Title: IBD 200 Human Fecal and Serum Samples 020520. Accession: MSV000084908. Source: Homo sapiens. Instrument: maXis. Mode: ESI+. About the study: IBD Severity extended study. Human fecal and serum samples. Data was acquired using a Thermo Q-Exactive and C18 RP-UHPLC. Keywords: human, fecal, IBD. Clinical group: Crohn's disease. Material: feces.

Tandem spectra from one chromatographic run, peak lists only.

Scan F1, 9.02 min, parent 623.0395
289.942: 5; 290.008: 4; 291.935: 4; 331.952: 6; 349.973: 4; 351.957: 6; 393.969: 15; 395.964: 4; 413.977: 10; 415.976: 10; 455.985: 13; 475.997: 12; 477.989: 31; 478.988: 5; 540.004: 99; 541.010: 12; 558.014: 28; 559.019: 4; 623.031: 100

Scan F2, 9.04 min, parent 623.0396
123.042: 5; 267.117: 5; 277.139: 4; 289.948: 5; 331.954: 6; 351.963: 6; 353.952: 5; 393.972: 17; 413.977: 8; 415.974: 8; 455.986: 16; 457.990: 4; 475.993: 17; 477.988: 30; 478.979: 4; 540.007: 97; 541.005: 8; 558.015: 22; 623.033: 100

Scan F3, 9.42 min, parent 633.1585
123.042: 7; 123.082: 7; 137.059: 6; 158.962: 9; 179.107: 9; 207.097: 6; 216.922: 9; 311.144: 7; 631.450: 6; 631.568: 6; 633.151: 100

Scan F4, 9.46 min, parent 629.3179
123.041: 31; 125.021: 36; 137.055: 41; 179.067: 25; 181.084: 31; 195.100: 31; 197.078: 24; 216.923: 22; 218.914: 22; 223.063: 100; 237.109: 38; 269.133: 31; 285.012: 23; 295.148: 26; 311.145: 28; 352.177: 22; 355.067: 86; 356.069: 46; 368.799: 23; 373.089: 23; 627.323: 33; 627.437: 23

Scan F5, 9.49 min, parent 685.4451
123.042: 7; 137.059: 8; 197.076: 5; 207.092: 7; 209.077: 5; 211.091: 5; 216.922: 10; 218.921: 9; 226.949: 5; 261.038: 8; 271.119: 6; 293.132: 6; 325.164: 5; 442.200: 5; 685.436: 100

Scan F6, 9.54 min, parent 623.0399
123.042: 11; 158.963: 5; 197.081: 6; 279.124: 4; 329.955: 6; 331.955: 7; 351.961: 7; 352.946: 4; 373.963: 10; 393.969: 15; 413.973: 7; 415.972: 12; 455.989: 16; 457.982: 5; 475.994: 17; 477.987: 34; 478.989: 6; 540.008: 94; 541.005: 12; 558.015: 35; 602.015: 4; 623.031: 100

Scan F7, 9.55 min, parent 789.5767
123.040: 2; 197.076: 2; 209.079: 4; 216.922: 5; 226.950: 5; 237.109: 3; 252.878: 2; 378.915: 2; 391.316: 2; 400.825: 2; 413.202: 4; 443.137: 2; 787.400: 2; 787.437: 3; 787.571: 3; 789.565: 100

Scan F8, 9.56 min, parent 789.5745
123.037: 2; 137.055: 3; 157.023: 2; 158.968: 2; 193.085: 3; 195.104: 1; 197.079: 3; 216.917: 2; 225.110: 2; 226.953: 3; 237.111: 2; 251.096: 1; 253.109: 1; 253.146: 1; 329.128: 1; 358.287: 2; 415.290: 3; 425.207: 1; 786.522: 1; 787.542: 2; 787.682: 1; 789.564: 100

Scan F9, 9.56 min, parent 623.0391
123.041: 5; 181.085: 4; 197.077: 4; 226.951: 5; 289.942: 8; 333.953: 4; 351.959: 10; 373.964: 5; 393.970: 16; 413.977: 11; 415.975: 11; 455.988: 16; 457.980: 6; 475.991: 24; 477.990: 27; 478.972: 5; 540.005: 100; 541.011: 10; 558.020: 23; 623.035: 92

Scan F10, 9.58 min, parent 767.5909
123.041: 4; 203.180: 2; 205.083: 3; 243.209: 3; 275.202: 2; 321.251: 3; 339.265: 12; 351.173: 3; 357.279: 100; 358.283: 33; 359.284: 3; 367.168: 2; 713.544: 2; 714.540: 2

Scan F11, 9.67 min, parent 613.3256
64.978: 30; 90.976: 29; 123.042: 82; 137.057: 54; 179.068: 36; 181.082: 61; 193.082: 30; 195.100: 31; 197.079: 30; 209.081: 27; 216.922: 45; 226.953: 47; 237.109: 80; 251.127: 48; 253.106: 51; 295.154: 44; 307.154: 31; 311.149: 31; 609.340: 45; 610.343: 100; 611.337: 82; 613.327: 76

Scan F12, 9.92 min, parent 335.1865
67.054: 16; 69.070: 96; 79.054: 28; 81.070: 47; 83.086: 100; 85.102: 19; 86.060: 24; 86.096: 16; 91.055: 19; 93.070: 49; 95.086: 83; 97.065: 34; 97.101: 77; 100.075: 33; 107.084: 53; 109.100: 36; 111.080: 34; 111.115: 21; 114.092: 40; 121.101: 47; 135.117: 34; 149.132: 22

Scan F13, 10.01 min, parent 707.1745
103.013: 6; 123.042: 23; 137.057: 6; 195.097: 15; 200.951: 18; 209.121: 6; 216.923: 13; 226.951: 7; 237.102: 8; 242.848: 6; 295.148: 7; 300.815: 8; 325.161: 13; 367.170: 5; 409.220: 9; 437.191: 6; 703.462: 7; 707.169: 100

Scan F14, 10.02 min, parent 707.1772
123.043: 3; 137.058: 2; 153.060: 2; 158.966: 4; 184.890: 3; 196.110: 2; 200.949: 6; 206.899: 2; 216.924: 6; 218.919: 2; 226.950: 4; 251.088: 3; 251.126: 3; 255.118: 2; 291.158: 2; 311.146: 2; 351.183: 3; 367.212: 2; 395.174: 2; 505.128: 2; 705.526: 2; 707.169: 100

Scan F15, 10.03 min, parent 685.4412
90.977: 7; 123.040: 7; 158.963: 6; 163.075: 6; 181.083: 9; 209.081: 9; 216.919: 18; 217.930: 6; 218.922: 6; 226.950: 15; 253.106: 8; 265.110: 6; 283.109: 6; 299.067: 6; 311.147: 5; 346.778: 6; 355.072: 7; 359.023: 7; 683.323: 8; 683.425: 6; 683.619: 9; 685.435: 100

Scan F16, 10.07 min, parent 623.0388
90.976: 8; 123.043: 11; 137.059: 9; 184.889: 9; 197.078: 12; 200.954: 8; 216.923: 12; 226.950: 8; 237.108: 8; 267.116: 9; 331.956: 8; 351.963: 18; 393.969: 23; 413.976: 9; 415.974: 14; 455.988: 17; 475.999: 15; 477.987: 28; 540.005: 100; 541.004: 17; 558.013: 31; 621.399: 10

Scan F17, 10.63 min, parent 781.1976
123.040: 23; 128.953: 18; 132.986: 15; 135.075: 17; 158.962: 17; 169.048: 16; 177.082: 16; 206.903: 16; 211.097: 19; 216.922: 100; 218.917: 16; 223.091: 16; 226.951: 77; 232.895: 18; 244.844: 15; 283.121: 16; 291.163: 18; 295.151: 16; 311.144: 23; 351.175: 15; 369.188: 18; 479.231: 22

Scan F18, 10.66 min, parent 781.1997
123.040: 36; 180.114: 20; 181.084: 30; 193.083: 29; 197.075: 38; 200.951: 26; 212.970: 19; 216.922: 91; 217.119: 20; 218.915: 27; 226.952: 100; 237.103: 32; 251.126: 30; 279.194: 21; 353.193: 42; 373.165: 19; 381.195: 22; 423.197: 20; 453.204: 26; 548.834: 26; 778.865: 22; 779.413: 20

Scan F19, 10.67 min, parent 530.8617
90.977: 22; 123.040: 20; 158.963: 55; 179.071: 35; 190.922: 15; 191.069: 14; 195.106: 28; 197.081: 26; 200.953: 100; 206.893: 22; 218.933: 15; 226.952: 66; 237.111: 14; 265.106: 19; 279.117: 16; 283.112: 22; 285.134: 18; 357.158: 17; 360.328: 16; 399.176: 16; 403.172: 14; 529.225: 17

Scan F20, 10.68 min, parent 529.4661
90.976: 19; 121.063: 6; 123.041: 15; 132.992: 6; 147.117: 6; 158.964: 24; 197.077: 7; 200.953: 18; 209.025: 5; 209.079: 8; 211.096: 5; 216.929: 7; 219.138: 5; 223.098: 6; 226.952: 12; 237.112: 7; 379.803: 6; 431.311: 6; 526.294: 8; 526.387: 5; 527.443: 15; 529.459: 100

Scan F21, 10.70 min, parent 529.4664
64.978: 6; 90.978: 19; 123.041: 19; 125.021: 9; 137.055: 14; 158.963: 22; 165.087: 8; 189.054: 7; 197.077: 10; 200.952: 30; 205.047: 8; 207.097: 9; 209.075: 7; 216.926: 8; 221.110: 9; 226.949: 12; 307.150: 7; 368.179: 7; 472.375: 6; 527.271: 7; 527.444: 18; 529.460: 100

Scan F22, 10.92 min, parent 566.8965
123.043: 10; 137.058: 13; 158.966: 9; 191.030: 5; 209.079: 7; 226.951: 100; 252.098: 5; 253.100: 14; 263.125: 5; 265.103: 5; 283.114: 5; 295.112: 7; 295.149: 11; 335.182: 5; 341.158: 6; 362.922: 12; 379.180: 6; 409.208: 5; 430.905: 6; 452.205: 6; 563.368: 6; 565.312: 18

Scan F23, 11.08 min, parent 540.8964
83.063: 7; 123.042: 15; 132.987: 7; 164.075: 7; 181.082: 7; 193.081: 8; 197.080: 10; 200.952: 100; 208.890: 7; 216.922: 18; 237.113: 17; 253.102: 14; 254.106: 7; 267.120: 9; 268.939: 8; 295.155: 20; 311.146: 9; 311.292: 7; 336.924: 14; 471.233: 7; 538.257: 7; 539.275: 14

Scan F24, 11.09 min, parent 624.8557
137.057: 3; 216.923: 3; 226.952: 10; 622.029: 100; 623.033: 19

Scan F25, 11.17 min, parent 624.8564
90.977: 3; 123.041: 4; 158.967: 3; 181.083: 3; 209.076: 3; 216.923: 5; 226.952: 9; 309.174: 3; 393.972: 3; 413.972: 3; 475.987: 2; 477.986: 5; 540.005: 14; 541.006: 3; 622.028: 100; 623.030: 13

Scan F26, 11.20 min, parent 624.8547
123.040: 2; 158.963: 6; 181.082: 2; 200.954: 2; 209.080: 3; 216.922: 9; 218.920: 2; 226.951: 8; 237.109: 2; 455.989: 3; 475.997: 4; 477.992: 3; 540.008: 11; 558.017: 4; 622.028: 100; 623.034: 18

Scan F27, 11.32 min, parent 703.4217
123.041: 9; 137.061: 13; 153.056: 8; 158.964: 14; 175.034: 9; 179.069: 11; 181.086: 14; 200.952: 13; 211.098: 8; 216.921: 11; 226.952: 100; 252.877: 8; 362.925: 16; 430.907: 11; 483.238: 11; 645.363: 9; 671.329: 10; 671.381: 52; 672.388: 19; 685.400: 8; 701.587: 7; 701.626: 8

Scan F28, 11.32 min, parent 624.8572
90.978: 2; 121.066: 2; 123.040: 3; 158.965: 9; 181.082: 2; 197.078: 3; 200.950: 2; 216.923: 6; 226.951: 12; 237.111: 4; 281.136: 2; 393.967: 2; 413.981: 2; 475.991: 3; 477.984: 6; 540.007: 14; 558.011: 4; 622.029: 100; 623.030: 18

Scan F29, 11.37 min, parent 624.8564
80.946: 2; 90.976: 3; 158.965: 5; 193.086: 2; 216.923: 8; 218.923: 4; 226.950: 7; 237.103: 2; 251.128: 2; 291.940: 2; 393.979: 2; 415.980: 2; 477.990: 5; 540.007: 11; 558.009: 3; 622.028: 100; 623.034: 14

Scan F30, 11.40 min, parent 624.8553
90.977: 2; 158.965: 2; 216.923: 7; 226.951: 12; 323.149: 2; 352.898: 4; 362.929: 2; 622.029: 100; 623.034: 14; 623.286: 2

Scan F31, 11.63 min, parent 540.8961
90.976: 8; 123.040: 15; 158.964: 14; 163.073: 8; 179.065: 9; 181.084: 11; 197.076: 10; 200.952: 100; 209.083: 6; 216.925: 11; 226.952: 14; 251.124: 6; 270.980: 7; 291.155: 6; 295.156: 11; 336.923: 27; 351.173: 8; 402.195: 6; 409.222: 6; 538.267: 9; 539.248: 18; 539.284: 27

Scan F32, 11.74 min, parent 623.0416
90.978: 30; 123.041: 9; 158.965: 28; 179.068: 10; 197.079: 15; 200.951: 11; 216.923: 49; 226.952: 61; 237.114: 16; 251.123: 11; 321.172: 9; 393.966: 11; 415.974: 11; 455.983: 26; 457.982: 14; 475.989: 19; 477.992: 27; 540.006: 100; 541.007: 13; 558.004: 24; 620.358: 11; 621.347: 11

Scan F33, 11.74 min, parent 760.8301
123.043: 9; 137.058: 7; 158.962: 8; 179.070: 7; 181.083: 16; 200.952: 6; 207.134: 6; 216.922: 44; 218.918: 10; 226.951: 100; 237.109: 14; 253.113: 6; 282.977: 6; 311.144: 12; 352.897: 24; 420.885: 21; 422.880: 7; 430.905: 7; 757.390: 11; 757.460: 7; 757.627: 12; 758.655: 7

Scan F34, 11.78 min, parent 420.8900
80.948: 49; 82.945: 16; 90.977: 100; 121.062: 5; 123.042: 15; 137.057: 6; 158.964: 51; 179.068: 7; 193.083: 10; 209.077: 5; 216.923: 25; 218.918: 7; 226.951: 20; 237.110: 14; 277.141: 5; 293.135: 5; 351.180: 5; 361.238: 5; 363.175: 6; 419.202: 9; 419.275: 7; 419.309: 6

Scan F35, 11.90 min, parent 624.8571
90.977: 3; 123.043: 3; 158.964: 8; 181.082: 3; 216.922: 7; 226.951: 13; 237.111: 4; 267.119: 2; 455.988: 3; 475.992: 3; 477.991: 6; 540.003: 11; 558.019: 5; 622.029: 100; 623.030: 15; 623.310: 3

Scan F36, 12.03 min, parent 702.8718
78.977: 5; 90.975: 6; 123.039: 12; 158.964: 17; 164.080: 4; 181.083: 8; 195.098: 6; 200.953: 7; 216.921: 13; 226.951: 100; 237.115: 6; 239.087: 5; 249.109: 5; 265.113: 6; 269.136: 6; 294.935: 6; 309.163: 5; 362.928: 17; 430.909: 8; 641.608: 5; 699.630: 7; 701.341: 5

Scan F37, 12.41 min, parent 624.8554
90.976: 3; 123.041: 3; 158.964: 9; 209.078: 5; 216.921: 10; 218.919: 2; 226.949: 13; 239.084: 3; 393.972: 3; 477.996: 3; 540.008: 9; 558.014: 5; 622.028: 100; 623.032: 22

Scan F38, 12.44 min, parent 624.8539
90.977: 2; 123.041: 4; 137.057: 2; 158.966: 5; 200.952: 6; 216.921: 8; 218.919: 4; 226.951: 14; 475.994: 4; 540.009: 9; 558.018: 2; 622.028: 100; 623.033: 15

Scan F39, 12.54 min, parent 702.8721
123.041: 7; 158.967: 6; 197.077: 6; 218.920: 8; 221.116: 7; 226.951: 100; 294.938: 18; 323.145: 6; 339.144: 9; 344.866: 6; 362.926: 69; 363.923: 7; 420.895: 7; 430.916: 61; 431.917: 11; 498.889: 7; 566.890: 9; 699.360: 6; 699.506: 6; 699.630: 12; 700.629: 9; 701.337: 9

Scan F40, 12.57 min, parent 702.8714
62.983: 5; 90.976: 5; 123.039: 8; 137.056: 7; 158.963: 12; 165.090: 5; 181.077: 5; 197.074: 6; 205.045: 5; 216.925: 9; 221.117: 5; 226.951: 100; 237.103: 6; 294.937: 10; 311.144: 6; 362.927: 24; 363.940: 6; 367.175: 7; 407.197: 5; 430.910: 10; 479.089: 5; 699.620: 6

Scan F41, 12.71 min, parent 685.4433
123.041: 19; 137.060: 8; 158.962: 11; 181.081: 15; 195.101: 7; 200.951: 7; 216.923: 52; 218.920: 11; 226.951: 27; 239.089: 6; 267.082: 6; 269.144: 8; 279.123: 9; 309.130: 9; 327.141: 6; 352.892: 7; 381.182: 7; 385.169: 7; 425.217: 6; 683.340: 7; 683.618: 14; 685.435: 100

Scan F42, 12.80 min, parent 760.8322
80.948: 7; 90.977: 11; 123.042: 11; 158.964: 23; 200.952: 9; 216.921: 42; 218.919: 10; 226.952: 100; 227.953: 7; 237.108: 7; 253.106: 8; 336.927: 8; 352.894: 25; 354.891: 9; 362.926: 21; 420.884: 18; 422.878: 8; 430.908: 8; 488.867: 10; 757.402: 6; 757.618: 7; 758.398: 8

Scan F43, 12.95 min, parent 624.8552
123.040: 3; 158.966: 3; 179.068: 2; 200.949: 4; 216.921: 12; 218.918: 2; 226.951: 11; 239.085: 2; 477.988: 3; 540.009: 8; 558.017: 4; 622.030: 100; 623.033: 13

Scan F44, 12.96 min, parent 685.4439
82.943: 2; 123.041: 8; 137.058: 2; 153.052: 2; 158.964: 11; 173.012: 2; 176.033: 3; 193.083: 2; 195.103: 2; 206.890: 2; 209.078: 4; 216.921: 16; 218.919: 4; 226.952: 18; 237.110: 2; 243.943: 2; 311.149: 5; 323.145: 2; 544.481: 2; 627.573: 2; 683.628: 8; 685.437: 100

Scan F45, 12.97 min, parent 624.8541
90.977: 5; 123.040: 4; 137.059: 2; 158.963: 4; 200.952: 5; 216.922: 10; 218.919: 4; 226.949: 14; 237.105: 2; 354.895: 2; 477.991: 5; 540.002: 8; 558.013: 3; 622.029: 100; 623.033: 17

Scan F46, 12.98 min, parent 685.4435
80.950: 2; 90.974: 3; 121.063: 2; 123.041: 5; 137.055: 5; 141.018: 2; 158.964: 6; 179.070: 2; 197.077: 3; 200.952: 2; 206.892: 3; 208.891: 2; 209.078: 3; 216.923: 13; 218.921: 6; 223.092: 4; 226.951: 11; 235.128: 2; 236.136: 2; 237.105: 2; 683.630: 3; 685.436: 100

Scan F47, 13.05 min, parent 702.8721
90.978: 8; 121.062: 3; 123.043: 6; 137.054: 5; 158.964: 33; 164.079: 3; 181.080: 3; 195.098: 3; 200.953: 9; 216.924: 6; 226.951: 100; 227.956: 10; 237.114: 3; 251.093: 3; 255.123: 3; 294.934: 4; 362.926: 21; 430.908: 10; 498.884: 3; 699.620: 3; 699.664: 3; 700.362: 2

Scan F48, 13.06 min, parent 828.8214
80.948: 7; 123.041: 5; 158.963: 10; 165.112: 6; 200.952: 8; 216.923: 27; 218.920: 6; 226.952: 100; 294.937: 21; 297.131: 5; 336.919: 6; 352.899: 42; 354.892: 8; 362.916: 6; 420.889: 29; 422.881: 14; 430.920: 6; 488.883: 9; 556.859: 10; 826.782: 5

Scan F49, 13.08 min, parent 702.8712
90.977: 11; 123.042: 3; 158.964: 16; 208.889: 2; 216.922: 4; 226.951: 100; 227.953: 4; 228.957: 2; 294.938: 6; 362.924: 15; 430.914: 7; 699.573: 3; 700.661: 2

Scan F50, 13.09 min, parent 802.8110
137.055: 8; 158.964: 23; 200.953: 27; 216.922: 12; 226.951: 100; 235.132: 7; 253.100: 6; 294.938: 13; 311.148: 12; 326.896: 9; 336.929: 13; 362.926: 18; 394.885: 11; 430.906: 11; 462.872: 8; 498.908: 6; 528.950: 6; 530.870: 8; 545.530: 5; 556.875: 8

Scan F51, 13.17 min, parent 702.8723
90.977: 5; 158.964: 16; 226.951: 100; 227.951: 3; 294.941: 4; 362.925: 22; 430.911: 10

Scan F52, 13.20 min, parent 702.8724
90.976: 6; 158.964: 16; 226.951: 100; 227.956: 4; 294.938: 8; 362.925: 23; 430.913: 14; 498.902: 3

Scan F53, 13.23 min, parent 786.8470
123.045: 7; 158.965: 19; 174.954: 7; 179.068: 6; 195.101: 6; 200.955: 33; 226.952: 100; 227.955: 8; 242.930: 14; 271.117: 6; 306.894: 12; 310.927: 25; 336.927: 14; 337.936: 8; 374.909: 9; 378.915: 38; 404.918: 8; 430.904: 6; 442.872: 15; 446.910: 14; 451.266: 6; 582.881: 10

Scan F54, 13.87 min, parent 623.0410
289.942: 5; 331.952: 12; 351.960: 5; 353.956: 5; 373.965: 4; 393.970: 18; 413.979: 12; 415.972: 12; 455.987: 15; 457.986: 5; 475.992: 17; 477.989: 43; 478.990: 6; 540.006: 100; 541.005: 11; 558.016: 30

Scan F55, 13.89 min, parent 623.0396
289.945: 4; 331.954: 6; 351.959: 5; 353.957: 5; 373.963: 4; 393.970: 17; 413.974: 9; 415.970: 11; 455.986: 18; 457.984: 6; 475.992: 17; 477.990: 32; 478.988: 6; 540.006: 100; 541.009: 12; 558.016: 32; 559.018: 4; 623.032: 99
